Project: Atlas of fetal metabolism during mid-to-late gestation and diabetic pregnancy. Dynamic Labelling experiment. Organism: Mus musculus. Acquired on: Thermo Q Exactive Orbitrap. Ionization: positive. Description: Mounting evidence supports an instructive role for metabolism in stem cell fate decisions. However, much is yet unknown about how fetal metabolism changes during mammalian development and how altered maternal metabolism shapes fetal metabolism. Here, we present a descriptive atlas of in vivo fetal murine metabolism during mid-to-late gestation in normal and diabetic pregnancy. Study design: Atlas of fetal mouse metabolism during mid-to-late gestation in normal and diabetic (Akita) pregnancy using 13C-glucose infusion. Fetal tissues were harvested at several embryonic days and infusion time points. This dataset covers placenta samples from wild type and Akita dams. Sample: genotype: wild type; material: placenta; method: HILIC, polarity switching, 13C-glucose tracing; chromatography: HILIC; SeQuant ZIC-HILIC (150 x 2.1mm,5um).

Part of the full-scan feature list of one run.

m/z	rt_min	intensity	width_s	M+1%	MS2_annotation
491.3032	4.83	2.1e5	19	-
469.3218	4.83	1.4e5	19	-
118.1205	4.83	1.1e5	35	-
118.0862	4.88	6.8e8	35	0
119.0895	4.88	3.8e7	35	8
257.1463	4.88	9.9e5	25	9	C10H22N2NaO4+
235.1524	4.88	3.2e5	25	-
118.0897	4.93	4.2e6	35	5
133.0316	4.93	1.2e6	22	-	C5H9O2S+
104.0531	4.93	4.5e5	22	-	C4H10NS+
150.0580	4.99	2.1e6	19	5	Methionine, C5H11NO2S [M+H]+
291.0690	4.99	2.8e5	16	-
269.0871	4.99	2.2e5	34	-
118.1884	4.99	1.9e5	32	-
102.0553	4.99	1.4e5	32	-
248.1485	5.04	3.7e6	19	10
146.0597	5.04	2.5e5	16	-
227.0784	5.04	1.7e5	16	-
144.0805	5.04	1.1e5	13	-
188.0702	5.10	4.0e6	16	11
205.0967	5.10	2.0e6	16	13	C11H13N2O2+
138.0547	5.14	4.0e6	19	8
139.0499	5.14	2.0e5	16	-
157.0605	5.20	1.6e5	16	-
112.0508	5.26	1.0e6	19	4
113.1156	5.26	4.0e5	53	-
162.1121	5.26	2.6e5	26	7	C7H16NO3+
166.0859	5.26	2.4e5	26	-
244.0922	5.26	1.8e5	19	9
204.0863	5.26	1.8e5	33	6
194.0478	5.26	1.8e5	17	-
261.1439	5.26	1.4e5	23	8
217.0678	5.26	1.2e5	16	11
244.0786	5.26	1.1e5	26	-
239.1384	5.26	1.0e5	46	-
148.0966	5.31	4.6e5	23	7	Hydroxyisoleucine, C6H13NO3 [M+H]+
104.0709	5.42	8.1e5	27	5	C4H10NO2+
188.1278	5.42	2.6e5	30	9
144.1017	5.42	1.8e5	20	-
212.0946	5.48	1.1e7	52	8	C7H18NO4S+
72.0813	5.48	2.2e6	17	6
152.0564	5.48	7.5e5	23	5
127.0501	5.48	6.5e5	20	6	C5H7N2O2+
170.0921	5.53	1.6e6	37	7	C7H12N3O2+
130.0861	5.53	8.8e5	23	7	C6H12NO2+
166.0721	5.53	4.0e5	20	6	C6H8N5O+
124.0869	5.53	3.5e5	20	6	C6H10N3+
194.0842	5.53	1.3e5	52	8
282.1189	5.53	1.1e5	17	13	C11H16N5O4+
176.1278	5.59	3.9e5	30	8	C8H18NO3+
240.1084	5.59	2.0e5	20	10
234.1330	5.59	1.6e5	27	14
203.1387	5.59	1.6e5	27	9
224.1122	5.59	1.1e5	30	-
216.1225	5.64	1.1e5	30	13
116.0655	5.70	2.5e5	20	-
192.1226	5.70	1.5e5	30	-
116.0643	5.70	1.0e5	16	-
116.0707	5.75	5.9e7	16	6
70.0657	5.81	1.2e6	16	7
284.0980	5.81	2.3e5	23	9
117.0678	5.81	2.2e5	23	-
116.0762	5.81	1.8e5	20	-
306.0798	5.81	1.4e5	20	-
327.1573	5.81	1.0e5	23	-
160.0966	5.86	2.5e6	26	7	C7H14NO3+
115.0504	5.86	4.4e5	19	4
116.0663	5.86	3.8e5	23	-
133.0606	5.86	2.5e5	19	-
90.0553	5.86	1.5e5	19	-
146.0808	5.92	7.7e5	16	-
189.1229	5.92	3.0e5	16	-
143.0814	5.92	2.9e5	19	-
130.1588	5.92	1.1e5	16	-
173.0915	5.92	1.0e5	16	-
182.0808	5.97	4.2e6	19	10	C9H12NO3+
165.0540	5.97	2.1e6	19	8
136.0755	5.97	1.9e6	19	8	C8H10NO+
123.0440	5.97	5.8e5	16	-
119.0491	5.97	3.9e5	19	-	C8H7O+
147.0437	5.97	3.5e5	16	-
226.0442	5.97	1.3e5	13	-
161.1367	6.02	4.8e6	15	4
103.0391	6.02	4.1e5	9	-
190.1435	6.02	2.9e5	22	-
122.0811	6.02	1.4e5	12	-
160.1247	6.08	5.6e5	24	-
162.0819	6.08	2.4e5	33	-
162.1212	6.13	2.0e6	24	18
162.1008	6.13	8.5e5	27	-
162.1352	6.13	6.6e5	24	-
162.0965	6.13	4.9e5	21	-
162.1291	6.13	3.3e5	24	-
85.0258	6.13	1.1e5	27	-
162.1049	6.18	5.3e6	21	-
162.1177	6.18	4.6e6	21	8
102.0916	6.18	1.2e6	24	-
162.1232	6.18	1.0e6	24	-
321.2375	6.18	5.8e5	18	-
162.1121	6.22	7.3e8	27	8	C7H16NO3+
163.1094	6.22	2.6e6	27	7
323.2166	6.22	1.1e6	18	23	C14H31N2O6+
103.0392	6.22	7.1e5	15	-
166.0522	6.22	4.3e5	20	-
160.1331	6.27	1.5e8	24	9
162.0897	6.27	6.1e5	24	-
146.1234	6.27	1.5e5	14	-
112.1144	6.27	1.0e5	33	-
162.0762	6.27	1.0e5	46	-
146.1173	6.32	2.2e7	27	8
162.0985	6.32	6.1e5	27	-
161.1298	6.32	4.9e5	24	-
101.0599	6.32	2.6e5	20	-
175.1072	6.37	1.7e6	14	-
160.1272	6.37	8.2e5	27	-
79.0217	6.37	4.3e5	165	-
247.1282	6.37	1.2e5	15	-
118.0864	6.41	2.2e6	22	4
144.1018	6.41	1.5e6	18	8
169.0351	6.41	6.1e5	15	-
247.0571	6.41	5.2e5	15	-
104.0708	6.41	5.0e5	31	4
112.0759	6.41	1.8e5	24	-
269.0390	6.41	1.1e5	12	-
212.0947	6.46	1.6e7	38	-	C7H18NO4S+
214.0904	6.46	7.3e5	38	8
171.1124	6.46	6.9e5	43	-	C8H15N2O2+
239.1384	6.46	1.5e5	25	-
181.0328	6.46	1.0e5	9	-
112.1122	6.52	4.0e6	303	8	C7H14N+
205.0680	6.52	7.2e5	18	9
259.0919	6.52	3.8e5	13	14
100.0760	6.52	2.6e5	15	-
132.0654	6.52	2.5e5	23	-
276.1547	6.52	1.9e5	15	-
276.1954	6.52	1.7e5	30	-
168.0764	6.52	1.6e5	13	-
178.1070	6.52	1.3e5	18	-
203.0148	6.52	1.2e5	13	-
211.0880	6.52	1.1e5	16	-
234.0765	6.57	9.3e5	49	7
262.1279	6.57	2.6e5	16	21
250.0504	6.57	2.6e5	19	-
203.0523	6.57	2.5e5	19	12
88.0761	6.57	1.0e5	13	-
102.0552	6.63	5.5e5	9	-
134.0811	6.63	2.1e5	16	-
148.0966	6.63	1.4e5	13	-
241.1289	6.63	1.3e5	16	-
176.1279	6.68	1.0e6	23	8	C8H18NO3+
263.0732	6.68	1.8e5	25	12
248.1123	6.68	1.6e5	13	-
74.0606	6.74	1.7e6	19	4
213.0980	6.74	1.2e6	38	-
282.1176	6.74	2.5e5	17	25
229.1178	6.74	2.3e5	41	-
252.1072	6.74	2.2e5	17	-
314.0837	6.74	1.8e5	13	9
288.1376	6.74	1.3e5	13	-
212.0867	6.74	1.1e5	26	-
212.0841	6.74	1.1e5	32	-
120.0656	6.79	1.4e7	13	5	C4H10NO3+
102.0552	6.79	5.0e6	16	4
310.1124	6.79	2.7e6	13	12
274.0913	6.79	2.4e6	13	12	C11H16NO7+
332.0941	6.79	1.8e6	13	11
292.1018	6.79	1.4e6	13	12
641.1993	6.79	4.3e5	13	23
191.1023	6.79	4.0e5	13	-
348.0681	6.79	2.4e5	13	10
543.1815	6.79	1.3e5	16	21
429.1702	6.79	1.3e5	13	-
256.0808	6.79	9.8e4	13	-
276.1904	6.85	2.9e5	16	-
129.0658	6.85	1.7e5	23	-
188.1026	6.85	1.1e5	20	-
219.0471	6.85	1.0e5	12	-
156.0765	6.90	2.3e7	16	6	C6H9N3O2 [M+H]+
110.0714	6.90	6.9e6	16	5	C5H8N3+
333.0853	6.90	4.7e5	13	12
290.1338	6.90	2.3e5	13	-
247.1394	6.90	2.0e5	19	15
219.1336	6.90	1.3e5	16	-
112.0871	6.90	9.9e4	19	-
280.0911	6.94	8.3e5	12	-	C8H20NO6P [M+Na]+
113.1155	6.94	2.8e5	133	-
157.0736	6.94	2.3e5	16	-
338.1811	6.94	1.7e5	16	-
132.0664	7.00	4.5e6	18	7
198.1233	7.00	1.6e6	12	-
133.0736	7.00	1.1e6	9	-
154.1336	7.00	5.0e5	12	-
258.1206	7.00	4.3e5	24	-
336.0863	7.00	3.2e5	27	-
86.0605	7.00	2.5e5	21	-	C4H8NO+
515.2114	7.00	1.4e5	21	-
130.1590	7.00	1.0e5	167	-
258.0951	7.05	6.5e5	24	-
258.1317	7.05	1.2e5	24	-
108.0115	7.10	1.7e6	9	-
